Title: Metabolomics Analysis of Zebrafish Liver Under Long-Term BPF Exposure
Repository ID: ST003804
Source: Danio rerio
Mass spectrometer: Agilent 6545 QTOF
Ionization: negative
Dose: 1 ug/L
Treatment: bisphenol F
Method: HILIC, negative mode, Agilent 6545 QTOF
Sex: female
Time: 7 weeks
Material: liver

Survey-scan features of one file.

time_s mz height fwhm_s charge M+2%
30 265.0 2.9e2 6 - -
31 491.0 2.7e2 28 - -
37 261.9 4.3e2 4 - -
37 240.9 3.6e2 5 - -
37 279.9 3.4e2 9 - -
40 136.0 4.2e2 20 - -
41 143.1 4.8e2 11 - -
42 210.9 4.3e2 12 - -
45 499.2 2.8e2 11 - -
46 343.1 4.3e2 13 - -
48 485.1 3.8e2 14 - -
48 238.1 3.4e2 8 - -
49 258.9 4.6e2 16 - -
54 143.1 4.7e2 21 - -
56 369.3 3.8e2 4 - -
57 745.5 4.6e2 4 - -
57 337.3 4.4e2 6 - -
57 358.2 3.4e2 4 - -
57 566.4 3.1e2 5 - -
58 810.5 3.7e2 7 - -
58 895.5 3.5e2 4 - -
58 321.2 2.7e2 6 - -
59 125.9 4.8e2 14 - -
59 424.2 4.2e2 4 - -
59 350.2 4.1e2 7 - -
60 236.1 4.5e2 4 - -
60 312.3 4.4e2 4 - -
61 205.2 3.6e2 6 - -
61 470.2 3.6e2 5 - -
61 574.5 3.5e2 4 - -
62 742.5 4.8e2 5 - -
62 420.3 3.1e2 4 - -
62 373.3 3.0e2 4 - -
62 344.2 2.8e2 12 - -
63 714.5 4.5e2 6 - -
64 838.5 4.4e2 11 - -
64 347.2 3.3e2 4 - -
65 834.6 4.6e2 6 - -
68 165.0 4.4e2 5 - -
68 362.1 4.0e2 5 - -
68 543.3 3.4e2 8 - -
73 85.0 3.9e2 8 - -
74 182.0 3.7e2 4 - -
76 290.1 3.8e2 6 - -
78 214.9 4.1e2 6 - -
79 140.1 4.4e2 8 - -
80 184.1 4.8e2 9 - -
82 214.0 4.4e2 7 - -
82 194.9 4.1e2 10 - -
82 229.1 2.9e2 8 - -
83 107.9 3.7e2 10 - -
83 346.9 2.8e2 7 - -
84 783.2 3.0e2 7 - -
85 485.1 3.7e2 18 - -
89 428.8 4.7e2 19 - -
89 562.9 4.1e2 18 - -
93 75.0 3.5e2 12 - -
93 336.9 2.7e2 9 - -
94 284.3 3.3e2 4 - -
96 157.1 4.8e2 34 - -
97 101.1 3.7e2 9 - -
97 92.0 3.3e2 10 - -
98 326.2 2.9e2 6 - -
100 265.1 4.0e2 18 - -
100 168.1 3.5e2 10 - -
101 840.5 4.3e2 11 - -
101 256.2 3.7e2 32 - -
101 850.6 3.5e2 8 - -
101 790.5 3.5e2 10 - -
102 762.5 3.1e2 7 - -
103 892.6 4.6e2 12 1 -
103 827.2 4.0e2 9 - -
103 844.6 3.4e2 9 - -
105 150.0 4.0e2 25 - -
105 966.0 3.0e2 38 - -
106 312.2 4.0e2 12 - -
108 143.1 4.7e2 7 - -
109 101.0 4.6e2 8 - -
111 125.9 4.0e2 34 - -
111 93.0 3.6e2 9 - -
113 210.0 3.5e2 5 - -
114 123.9 4.7e2 152 - -
117 81.0 4.2e2 15 - -
117 250.1 3.6e2 5 - -
117 339.2 3.1e2 4 - -
118 105.9 3.4e2 15 - -
119 256.2 3.5e2 12 - -
124 672.3 4.8e2 9 - -
124 339.2 3.0e2 10 - -
124 171.1 2.8e2 16 - -
125 177.0 4.3e2 10 - -
125 485.1 2.8e2 12 - -
126 284.3 3.6e2 71 - -
127 256.2 3.5e2 11 - -
127 101.0 3.3e2 8 - -
128 93.0 2.8e2 15 - -
128 232.1 2.7e2 8 - -
129 201.1 3.7e2 9 - -
132 477.2 3.9e2 10 - -
133 89.0 3.6e2 29 - -
133 161.0 3.0e2 6 - -
136 105.9 3.6e2 26 - -
136 150.0 3.4e2 18 - -
136 323.1 3.3e2 7 - -
137 475.2 2.3e2 8 - -
138 256.2 4.2e2 10 - -
139 269.0 4.2e2 5 - -
139 73.0 3.0e2 8 - -
141 100.0 4.1e2 9 - -
141 238.1 3.0e2 19 - -
143 101.0 3.7e2 8 - -
144 297.2 4.1e2 42 - -
144 173.0 3.3e2 13 - -
145 101.0 4.2e2 11 - -
146 350.2 3.6e2 5 - -
146 360.1 3.0e2 9 - -
146 174.0 2.5e2 12 - -
147 272.9 4.0e2 97 - -
147 256.2 3.4e2 11 - -
147 485.1 2.7e2 20 - -
150 258.9 4.8e2 48 - -
150 232.9 3.3e2 32 - -
150 339.2 2.8e2 14 - -
151 966.0 2.9e2 22 - -
153 189.0 3.1e2 8 - -
154 101.1 4.6e2 8 - -
154 195.0 4.5e2 8 - -
158 273.1 3.4e2 7 - -
158 125.9 2.6e2 4 - -
159 143.1 4.6e2 10 - -
160 101.0 4.2e2 7 - -
163 531.1 2.8e2 6 - -
164 85.0 3.0e2 14 - -
164 966.0 2.8e2 39 - -
168 256.1 3.2e2 31 - -
170 157.1 4.5e2 4 - -
170 637.2 3.1e2 5 - -
170 125.9 2.8e2 27 - -
172 288.1 4.1e2 13 - -
173 85.0 3.4e2 15 - -
175 101.0 3.7e2 4 - -
176 395.0 4.7e2 17 - -
176 256.2 3.9e2 30 - -
176 340.0 3.2e2 6 - -
179 297.2 3.4e2 18 - -
179 150.0 2.7e2 8 - -
181 71.0 4.6e2 14 - -
182 154.9 3.0e2 12 - -
183 85.0 3.1e2 10 - -
185 232.9 2.2e2 5 - -
186 587.2 2.8e2 8 - -
188 103.0 3.4e2 13 - -
190 281.0 4.2e2 11 - -
190 495.1 4.0e2 6 - -
190 555.2 3.5e2 8 - -
191 326.1 4.8e2 19 - -
191 440.1 3.8e2 9 - -
192 101.0 4.4e2 32 - -
192 289.1 3.8e2 8 - -
193 197.0 3.7e2 16 - -
193 381.0 3.3e2 9 - -
195 157.1 4.8e2 15 - -
196 85.0 3.5e2 6 - -
197 93.0 3.7e2 65 - -
197 210.1 3.7e2 18 - -
200 437.2 4.1e2 10 - -
200 284.3 3.1e2 12 - -
201 400.1 3.9e2 16 - -
201 208.9 3.3e2 26 - -
201 105.9 3.3e2 60 - -
201 238.1 2.6e2 11 - -
203 297.2 4.0e2 23 - -
205 87.0 4.1e2 8 - -
205 281.0 2.9e2 15 - -
206 101.0 4.0e2 28 - -
206 85.0 3.5e2 16 - -
208 157.1 4.5e2 11 - -
209 239.1 3.1e2 14 - -
210 966.0 2.9e2 18 - -
211 87.0 4.1e2 6 - -
211 171.1 2.4e2 11 - -
212 154.9 4.3e2 43 - -
212 204.0 3.5e2 10 - -
214 193.1 4.3e2 7 - -
215 85.0 3.4e2 15 - -
218 154.1 3.1e2 13 - -
220 258.9 4.1e2 65 - -
221 87.0 4.3e2 20 - -
222 369.1 4.4e2 29 - -
222 101.0 3.3e2 25 - -
225 143.1 4.8e2 16 - -
229 347.0 3.5e2 8 - -
229 297.2 2.9e2 8 - -
230 71.0 4.5e2 22 - -
230 81.0 2.8e2 24 - -
231 143.1 4.0e2 49 - -
232 190.0 4.1e2 20 - -
232 365.0 3.5e2 8 - -
233 157.1 4.4e2 46 - -
234 87.0 4.0e2 18 - -
